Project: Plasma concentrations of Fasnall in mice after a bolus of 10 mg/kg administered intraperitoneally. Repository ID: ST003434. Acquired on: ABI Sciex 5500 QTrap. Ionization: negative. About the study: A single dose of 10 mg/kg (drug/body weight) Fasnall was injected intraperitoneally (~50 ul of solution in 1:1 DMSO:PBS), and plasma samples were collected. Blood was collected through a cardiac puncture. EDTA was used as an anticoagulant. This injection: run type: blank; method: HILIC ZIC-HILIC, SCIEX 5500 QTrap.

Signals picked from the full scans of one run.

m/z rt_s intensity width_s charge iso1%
253.217 48 1.4e3 6 - -
253.217 79 6.6e4 14 - -
255.230 81 4.0e5 23 - -
227.202 81 3.1e4 16 - -
269.249 81 1.8e4 23 - -
143.108 88 1.4e5 12 - -
88.052 97 6.8e3 25 - -
253.217 117 3.3e3 7 - -
227.202 157 2.9e3 23 - -
44.998 169 1.1e6 122 - -
73.030 173 3.6e5 8 - -
88.052 173 9.3e4 8 - -
87.009 175 1.3e7 8 - -
71.014 175 3.2e5 8 - -
62.033 183 3.9e6 74 - -
59.014 185 4.4e5 74 - -
59.015 185 5.9e4 74 - -
147.045 225 1.1e5 18 - -
78.960 241 3.1e2 8 - -
78.960 264 2.0e3 10 - -
78.960 271 7.0e2 6 - -
78.960 285 4.0e2 14 - -
78.960 316 7.0e2 8 - -
78.960 331 7.6e2 12 - -
99.009 349 7.0e2 9 - -
78.960 360 3.5e2 13 - -
99.009 364 7.0e2 11 - -
120.012 368 1.0e4 25 - -
102.056 373 5.6e4 15 - -
79.957 382 1.5e6 11 - -
88.040 393 4.8e4 11 - -
128.035 393 1.3e4 11 - -
115.004 393 1.2e4 13 - -
73.033 397 4.0e5 17 - -
99.009 399 5.2e4 17 - -
120.012 403 4.4e3 8 - -
78.960 403 5.3e2 8 - -
102.056 416 7.7e3 8 - -
115.004 416 6.9e3 21 - -
71.014 418 5.2e3 18 - -
78.960 420 3.5e2 10 - -
115.004 426 2.2e4 6 - -
120.012 430 6.3e4 12 - -
74.007 430 1.5e4 14 - -
71.014 434 1.9e5 8 - -
115.004 438 1.0e6 14 - -
71.014 438 3.3e5 10 - -
120.012 448 1.1e4 21 - -
87.009 459 1.8e3 70 - -
111.009 482 3.5e4 31 - -
173.009 482 3.9e3 29 - -
99.009 484 1.2e3 16 - -
99.009 498 7.5e2 9 - -
111.009 524 1.3e6 50 - -
173.009 539 2.6e5 16 - -
